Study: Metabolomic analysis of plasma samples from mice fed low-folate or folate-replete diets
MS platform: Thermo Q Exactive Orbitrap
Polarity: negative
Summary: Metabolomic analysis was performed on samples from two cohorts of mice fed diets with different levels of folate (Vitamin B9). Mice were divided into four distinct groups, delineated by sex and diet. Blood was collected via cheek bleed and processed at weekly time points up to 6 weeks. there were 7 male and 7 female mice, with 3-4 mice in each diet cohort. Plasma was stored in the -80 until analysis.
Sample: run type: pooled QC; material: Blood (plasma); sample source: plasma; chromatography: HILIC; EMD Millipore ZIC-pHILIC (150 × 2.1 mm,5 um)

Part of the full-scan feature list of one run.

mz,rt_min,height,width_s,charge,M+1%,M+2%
216.946,8.72,3.4e4,16,-,-,-
227.003,8.72,3.3e4,9,-,-,-
420.963,8.72,3.2e4,9,-,-,-
144.067,8.72,3.1e4,13,-,-,-
193.816,8.72,3.1e4,7,-,-,-
149.061,8.72,2.8e4,8,-,-,-
150.002,8.72,2.8e4,20,-,-,-
229.001,8.72,2.4e4,7,-,-,-
99.020,8.72,2.3e4,11,-,-,-
275.000,8.74,2.0e5,15,-,-,-
125.900,8.74,1.0e5,9,-,-,-
418.967,8.74,9.1e4,11,-,-,-
340.989,8.74,6.1e4,11,-,-,-
887.921,8.74,5.9e4,16,-,-,-
160.062,8.74,5.3e4,13,-,-,-
338.958,8.74,4.1e4,11,-,-,-
483.023,8.74,3.9e4,7,-,-,-
328.926,8.74,3.3e4,12,-,-,-
178.816,8.74,3.2e4,9,-,-,-
176.827,8.76,1.4e5,23,-,-,-
216.810,8.76,1.2e5,16,-,-,-
214.949,8.76,9.1e4,12,-,-,-
83.014,8.76,4.9e4,7,-,-,-
336.960,8.76,4.3e4,6,-,-,-
169.124,8.76,4.1e4,23,-,-,-
175.829,8.76,4.0e4,11,-,-,-
100.041,8.76,3.9e4,27,-,-,-
196.098,8.76,2.6e4,6,-,-,-
200.174,8.76,2.4e4,11,-,-,-
224.013,8.78,7.7e4,9,-,-,-
276.997,8.78,7.4e4,16,-,-,-
215.115,8.78,7.1e4,7,-,-,-
256.990,8.78,4.3e4,9,-,-,-
94.984,8.78,3.3e4,12,-,-,-
179.002,8.78,2.3e4,8,-,-,-
257.820,8.80,1.9e5,8,-,-,-
255.823,8.80,1.9e5,8,-,-,-
425.065,8.80,1.5e5,8,-,-,-
259.817,8.80,1.1e5,5,-,-,-
214.811,8.80,8.5e4,15,-,-,-
178.007,8.80,7.9e4,7,-,-,-
888.021,8.80,7.9e4,4,-,-,-
116.973,8.80,6.9e4,9,-,-,-
424.069,8.80,5.9e4,9,-,-,-
128.973,8.80,5.9e4,7,-,-,-
370.988,8.80,4.8e4,15,-,-,-
257.034,8.80,4.7e4,12,-,-,-
215.068,8.80,3.0e4,14,-,-,-
176.010,8.82,1.9e5,8,-,-,-
220.808,8.82,1.4e5,26,-,-,-
294.013,8.82,8.7e4,20,1,33,-
219.809,8.82,7.5e4,13,-,-,-
215.812,8.82,7.1e4,14,-,-,-
253.915,8.82,6.9e4,9,-,-,-
379.070,8.82,5.3e4,37,-,-,-
322.084,8.82,3.8e4,21,-,-,-
219.846,8.82,3.5e4,6,-,-,-
223.134,8.82,2.8e4,14,-,-,-
217.114,8.82,2.6e4,12,-,-,-
151.052,8.82,2.6e4,12,-,-,-
135.971,8.82,2.6e4,12,-,-,-
181.021,8.82,2.5e4,5,-,-,-
323.080,8.84,1.4e5,23,-,-,-
200.054,8.84,1.1e5,9,-,-,-
212.055,8.84,9.0e4,9,-,-,-
251.918,8.84,6.6e4,7,-,-,-
222.810,8.84,4.6e4,25,-,-,-
255.913,8.84,4.6e4,7,-,-,-
200.042,8.84,4.5e4,8,-,-,-
214.019,8.84,4.3e4,8,-,-,-
208.099,8.84,4.1e4,15,-,-,-
158.044,8.84,3.7e4,8,-,-,-
186.039,8.84,3.2e4,6,-,-,-
93.001,8.84,3.1e4,14,-,-,-
137.987,8.84,2.7e4,10,-,-,-
149.010,8.84,2.7e4,17,-,-,-
212.021,8.86,1.3e5,12,-,-,-
308.099,8.86,8.7e4,13,-,-,-
259.092,8.86,7.5e4,8,-,-,-
217.808,8.86,6.7e4,14,-,-,-
347.076,8.86,4.1e4,23,-,-,-
371.067,8.86,3.3e4,31,-,-,-
164.072,8.86,2.5e4,18,-,-,-
93.019,8.86,2.4e4,20,-,-,-
176.045,8.88,2.5e5,20,-,-,-
165.020,8.88,1.9e5,8,-,-,-
74.025,8.88,1.1e5,12,-,-,-
295.103,8.88,8.3e4,9,-,-,-
185.056,8.88,7.8e4,23,-,-,-
258.048,8.88,4.7e4,16,-,-,-
365.151,8.88,4.2e4,16,-,-,-
136.041,8.88,3.5e4,45,-,-,-
78.967,8.88,2.9e4,28,-,-,-
140.036,8.88,2.6e4,20,-,-,-
303.126,8.90,2.0e5,12,-,-,-
271.103,8.90,1.3e5,9,-,-,-
306.101,8.90,1.2e5,14,-,-,-
340.126,8.90,7.3e4,10,-,-,-
411.166,8.90,6.4e4,7,-,-,-
328.028,8.90,6.2e4,13,-,-,-
221.033,8.90,3.5e4,13,-,-,-
305.105,8.90,3.4e4,13,-,-,-
233.044,8.90,3.1e4,26,-,-,-
131.072,8.90,2.6e4,20,-,-,-
152.996,8.92,5.4e4,10,-,-,-
293.002,8.92,3.2e4,6,-,-,-
125.900,8.94,2.7e5,13,-,-,-
162.071,8.94,2.3e5,15,-,-,-
307.114,8.94,2.1e5,10,1,13,-
292.073,8.94,1.3e5,13,-,-,-
316.126,8.94,8.4e4,9,-,-,-
192.989,8.94,7.6e4,12,-,-,-
215.047,8.94,7.2e4,21,-,-,-
888.122,8.94,5.5e4,6,-,-,-
294.070,8.94,5.2e4,10,-,-,-
221.183,8.94,3.7e4,88,-,-,-
248.065,8.94,3.6e4,13,-,-,-
159.103,8.94,3.3e4,9,-,-,-
198.089,8.94,3.1e4,10,-,-,-
155.060,8.96,1.4e5,17,-,-,-
110.072,8.96,9.6e4,16,-,-,-
226.049,8.96,9.5e4,12,-,-,-
331.114,8.96,8.3e4,10,-,-,-
159.067,8.96,6.6e4,29,-,-,-
83.014,8.96,6.1e4,13,-,-,-
118.041,8.96,5.8e4,31,-,-,-
118.080,8.96,5.7e4,13,-,-,-
190.018,8.96,5.3e4,12,-,-,-
302.102,8.96,5.1e4,10,-,-,-
324.059,8.96,4.2e4,9,-,-,-
377.003,8.96,4.2e4,7,-,-,-
281.151,8.96,4.0e4,43,-,-,-
78.959,8.96,3.5e4,9,-,-,-
124.041,8.96,3.2e4,21,-,-,-
149.061,8.96,3.2e4,12,-,-,-
249.171,8.96,2.4e4,13,-,-,-
343.138,8.98,1.7e5,16,-,-,-
188.021,8.98,1.3e5,13,-,-,-
382.105,8.98,1.2e5,10,-,-,-
162.077,8.98,1.0e5,16,-,-,-
177.041,8.98,8.8e4,14,-,-,-
103.999,8.98,8.6e4,28,-,-,-
316.117,8.98,8.2e4,15,-,-,-
520.157,8.98,7.8e4,12,-,-,-
376.082,8.98,4.6e4,10,-,-,-
436.161,8.98,4.3e4,13,-,-,-
72.009,8.98,3.8e4,16,-,-,-
74.994,8.98,2.6e4,9,-,-,-
165.020,9.00,2.2e5,6,-,-,-
341.151,9.00,2.2e5,12,-,-,-
439.149,9.00,2.0e5,10,1,17,-
212.066,9.00,1.9e5,13,-,-,-
224.066,9.00,1.6e5,14,-,-,-
328.117,9.00,1.5e5,14,-,-,-
137.036,9.00,1.4e5,20,-,-,-
152.044,9.00,1.1e5,15,-,-,-
154.056,9.00,8.6e4,10,-,-,-
136.052,9.00,7.6e4,17,-,-,-
217.019,9.00,7.0e4,13,-,-,-
112.052,9.00,6.9e4,23,-,-,-
352.094,9.00,6.5e4,14,-,-,-
299.025,9.00,5.9e4,10,-,-,-
198.050,9.00,5.9e4,13,-,-,-
185.119,9.00,4.1e4,28,-,-,-
514.059,9.00,3.7e4,9,-,-,-
155.071,9.00,3.4e4,23,-,-,-
241.218,9.00,2.7e4,7,-,-,-
186.115,9.00,2.5e4,13,-,-,-
353.091,9.02,1.8e5,10,-,-,-
215.019,9.02,8.0e4,15,-,-,-
89.044,9.02,7.6e4,12,-,-,-
436.082,9.02,5.4e4,9,-,-,-
261.150,9.02,4.7e4,73,-,-,-
335.130,9.02,4.2e4,19,-,-,-
84.009,9.02,4.1e4,58,-,-,-
282.253,9.02,4.1e4,20,-,-,-
412.104,9.02,3.1e4,7,-,-,-
167.055,9.02,2.9e4,9,-,-,-
95.005,9.02,2.4e4,9,-,-,-
92.048,9.04,9.9e4,9,-,-,-
156.067,9.04,8.7e4,20,-,-,-
268.104,9.04,8.0e4,9,-,-,-
161.010,9.04,4.1e4,19,-,-,-
189.041,9.04,2.9e4,12,-,-,-
213.078,9.04,2.8e4,7,-,-,-
165.020,9.05,2.2e5,10,-,-,-
390.145,9.05,8.5e4,20,-,-,-
99.009,9.05,7.6e4,9,-,-,-
218.807,9.07,9.9e4,19,-,-,-
227.116,9.07,9.8e4,10,-,-,-
278.982,9.07,8.8e4,28,-,-,-
187.062,9.07,8.4e4,59,-,-,-
248.058,9.07,6.0e4,17,-,-,-
319.107,9.07,5.6e4,10,-,-,-
223.904,9.07,4.1e4,5,-,-,-
221.806,9.07,3.8e4,24,-,-,-
144.046,9.07,3.6e4,27,-,-,-
218.811,9.09,1.2e5,15,-,-,-
216.811,9.09,1.1e5,14,-,-,-
222.805,9.09,7.3e4,33,-,-,-
214.951,9.09,6.4e4,20,-,-,-
285.035,9.09,4.6e4,21,-,-,-
222.810,9.09,4.5e4,12,-,-,-
171.835,9.09,4.0e4,12,-,-,-
125.018,9.09,3.5e4,9,-,-,-
214.073,9.09,2.9e4,8,-,-,-
307.085,9.11,1.7e5,9,-,-,-
217.038,9.11,1.5e5,40,1,17,-
462.098,9.11,1.3e5,20,-,-,-
349.163,9.11,1.2e5,20,-,-,-
127.898,9.11,1.2e5,49,-,-,-
385.117,9.11,1.0e5,16,-,-,-
215.056,9.11,8.4e4,73,-,-,-
236.106,9.11,7.5e4,81,-,-,-
247.064,9.11,6.7e4,9,-,-,-
187.042,9.11,4.5e4,13,-,-,-
234.042,9.11,4.3e4,13,-,-,-
220.813,9.11,4.3e4,38,-,-,-
403.072,9.11,2.6e4,9,-,-,-
444.087,9.13,2.2e5,20,-,-,-
153.017,9.13,2.1e5,15,-,-,-
141.017,9.13,1.7e5,19,-,-,-
265.020,9.13,1.1e5,21,-,-,-
473.240,9.13,7.7e4,28,-,-,-
141.005,9.13,4.9e4,7,-,-,-
381.102,9.13,4.9e4,15,-,-,-
91.778,9.13,4.7e4,15,-,-,-
393.103,9.13,4.5e4,6,-,-,-
306.089,9.13,4.4e4,8,-,-,-
389.088,9.13,4.2e4,6,-,-,-
470.083,9.13,4.1e4,15,-,-,-
314.100,9.13,4.0e4,14,-,-,-
490.978,9.13,3.5e4,10,-,-,-
383.066,9.13,3.2e4,8,-,-,-
442.957,9.13,2.8e4,14,-,-,-
116.080,9.13,2.5e4,20,-,-,-
118.981,9.15,1.8e5,23,-,-,-
401.077,9.15,1.4e5,13,-,-,-
149.046,9.15,1.2e5,19,-,-,-
523.061,9.15,1.2e5,12,-,-,-
221.013,9.15,1.0e5,23,-,-,-
225.796,9.15,9.0e4,42,-,-,-
139.985,9.15,8.7e4,16,-,-,-
72.993,9.15,7.9e4,15,-,-,-
261.060,9.15,7.1e4,12,-,-,-
97.030,9.15,7.1e4,20,-,-,-
541.071,9.15,6.8e4,19,-,-,-
420.975,9.15,6.8e4,9,-,-,-
217.812,9.15,5.5e4,15,-,-,-
269.088,9.15,4.6e4,16,-,-,-
204.056,9.15,4.3e4,15,-,-,-
194.940,9.15,4.0e4,13,-,-,-
77.970,9.15,3.9e4,20,-,-,-
203.002,9.15,3.9e4,8,-,-,-
625.150,9.15,3.7e4,6,-,-,-
527.032,9.15,3.1e4,8,-,-,-
210.081,9.15,2.9e4,10,-,-,-
125.025,9.17,1.6e5,20,-,-,-
205.053,9.17,1.5e5,21,-,-,-
140.072,9.17,1.4e5,49,-,-,-
239.023,9.17,1.3e5,34,-,-,-
83.014,9.17,1.0e5,19,-,-,-
99.009,9.17,7.4e4,10,-,-,-
285.027,9.17,7.1e4,20,-,-,-
554.160,9.17,7.0e4,20,-,-,-
342.997,9.17,5.5e4,17,-,-,-
569.153,9.17,5.3e4,6,-,-,-
201.039,9.17,5.3e4,12,-,-,-
231.088,9.17,3.9e4,67,-,-,-
324.119,9.17,3.6e4,8,-,-,-
227.794,9.17,3.2e4,24,-,-,-
169.099,9.19,2.4e5,23,1,11,-
555.157,9.19,1.8e5,10,1,24,-
148.991,9.19,1.2e5,21,-,-,-
427.073,9.19,9.9e4,16,-,-,-
370.114,9.19,9.0e4,13,-,-,-
242.052,9.19,8.6e4,27,-,-,-
105.019,9.19,4.1e4,49,-,-,-
209.025,9.19,4.0e4,6,-,-,-
325.185,9.19,3.9e4,17,-,-,-
120.997,9.19,3.9e4,34,-,-,-
183.028,9.19,3.6e4,13,-,-,-
177.093,9.19,3.6e4,87,-,-,-
244.991,9.19,3.6e4,8,-,-,-
135.945,9.19,3.3e4,23,-,-,-
396.168,9.19,3.2e4,10,-,-,-
302.137,9.21,1.3e5,14,-,-,-
145.055,9.21,1.3e5,13,-,-,-
417.189,9.21,1.0e5,19,-,-,-
549.057,9.21,1.0e5,16,1,22,-
235.032,9.21,9.8e4,10,-,-,-
294.180,9.21,9.4e4,84,-,-,-
221.155,9.21,8.5e4,12,-,-,-
280.980,9.21,7.1e4,21,-,-,-
227.093,9.21,5.1e4,28,-,-,-
548.060,9.21,4.8e4,9,-,-,-
244.083,9.21,4.0e4,14,-,-,-
342.135,9.21,3.3e4,34,-,-,-
239.093,9.21,3.1e4,49,-,-,-
242.104,9.21,2.9e4,6,-,-,-
403.103,9.23,1.6e5,10,-,-,-
187.109,9.23,1.2e5,9,-,-,-
298.990,9.23,1.1e5,20,-,-,-
265.148,9.23,1.1e5,22,-,-,-
334.106,9.23,9.6e4,12,-,-,-
189.077,9.23,7.7e4,22,-,-,-
437.989,9.23,7.2e4,19,-,-,-
516.962,9.23,6.4e4,14,-,-,-
238.128,9.23,6.3e4,27,-,-,-
79.957,9.23,5.8e4,10,-,-,-
205.072,9.23,5.0e4,21,-,-,-
231.099,9.23,4.7e4,13,-,-,-
215.093,9.23,4.6e4,92,-,-,-
356.088,9.23,4.4e4,7,-,-,-
571.040,9.23,3.9e4,9,-,-,-
141.067,9.23,3.3e4,43,-,-,-
172.992,9.23,3.0e4,15,-,-,-
141.056,9.23,2.7e4,67,-,-,-
181.029,9.25,2.3e5,15,-,-,-
367.082,9.25,2.2e5,15,-,-,-
108.013,9.25,1.8e5,8,-,-,-
385.093,9.25,1.7e5,8,1,23,-
221.801,9.25,1.2e5,47,-,-,-
288.076,9.25,1.2e5,12,-,-,-
322.114,9.25,1.1e5,9,-,-,-
249.047,9.25,8.8e4,9,-,-,-
213.050,9.25,8.7e4,9,-,-,-
227.053,9.25,6.3e4,8,-,-,-
243.030,9.25,5.1e4,12,-,-,-
300.120,9.25,4.6e4,35,-,-,-
331.125,9.25,4.1e4,9,-,-,-
200.042,9.25,3.9e4,12,-,-,-
386.183,9.25,3.6e4,17,-,-,-
341.010,9.25,3.3e4,7,-,-,-
170.046,9.25,3.1e4,10,-,-,-
197.082,9.25,2.7e4,17,-,-,-
127.047,9.25,2.7e4,10,-,-,-
125.900,9.27,2.3e5,47,-,-,-
109.041,9.27,2.3e5,10,-,-,-
356.150,9.27,2.2e5,10,1,23,-
227.065,9.27,1.6e5,9,-,-,-
535.157,9.27,1.4e5,9,-,-,-
203.021,9.27,1.0e5,8,-,-,-
207.037,9.27,9.4e4,21,-,-,-
217.072,9.27,5.0e4,29,-,-,-
351.070,9.27,5.0e4,7,-,-,-
243.088,9.27,4.0e4,31,-,-,-
95.976,9.27,3.9e4,10,-,-,-
534.161,9.27,3.7e4,6,-,-,-
254.104,9.27,3.6e4,71,-,-,-
528.063,9.27,3.4e4,6,-,-,-
82.030,9.27,3.2e4,9,-,-,-
153.067,9.27,3.2e4,12,-,-,-
146.059,9.29,2.7e5,12,-,-,-
397.006,9.29,2.2e5,9,-,-,-
481.165,9.29,1.7e5,8,-,-,-
321.081,9.29,1.4e5,19,-,-,-
202.073,9.29,1.2e5,10,-,-,-
459.171,9.29,1.1e5,6,-,-,-
329.088,9.29,1.0e5,8,-,-,-
378.995,9.29,1.0e5,12,-,-,-
357.078,9.29,9.0e4,9,-,-,-
183.018,9.29,7.9e4,14,-,-,-
276.064,9.29,6.5e4,9,-,-,-
187.073,9.29,6.2e4,12,-,-,-
524.201,9.29,5.9e4,8,-,-,-
203.057,9.29,5.6e4,24,-,-,-
101.072,9.29,4.6e4,9,-,-,-
329.097,9.29,4.4e4,8,-,-,-
451.082,9.29,4.0e4,9,-,-,-
311.169,9.29,3.3e4,17,-,-,-
223.109,9.29,3.3e4,8,-,-,-
126.056,9.29,3.1e4,45,-,-,-
418.173,9.29,3.1e4,12,-,-,-
223.799,9.31,1.7e5,48,-,-,-
173.046,9.31,1.3e5,58,-,-,-
529.059,9.31,1.0e5,10,-,-,-
188.105,9.31,8.4e4,12,-,-,-
277.145,9.31,4.8e4,106,-,-,-
124.040,9.31,4.4e4,15,-,-,-
329.079,9.31,4.0e4,12,-,-,-
475.148,9.31,4.0e4,6,-,-,-
281.028,9.31,3.4e4,7,-,-,-
185.046,9.31,3.4e4,71,-,-,-
244.119,9.31,3.3e4,19,-,-,-
186.115,9.31,3.2e4,65,-,-,-
125.036,9.33,1.6e5,15,-,-,-
309.110,9.33,1.4e5,14,-,-,-
503.147,9.33,7.8e4,9,-,-,-
142.999,9.33,6.5e4,15,-,-,-
514.103,9.33,6.5e4,7,-,-,-
508.005,9.33,5.2e4,9,-,-,-
269.103,9.33,3.2e4,10,-,-,-
185.042,9.33,2.5e4,8,-,-,-
460.111,9.35,2.1e5,9,-,-,-
123.970,9.35,1.1e5,7,-,-,-
286.061,9.35,1.0e5,9,-,-,-
201.020,9.35,5.5e4,14,-,-,-
628.164,9.35,5.2e4,6,-,-,-
127.040,9.35,4.0e4,61,-,-,-
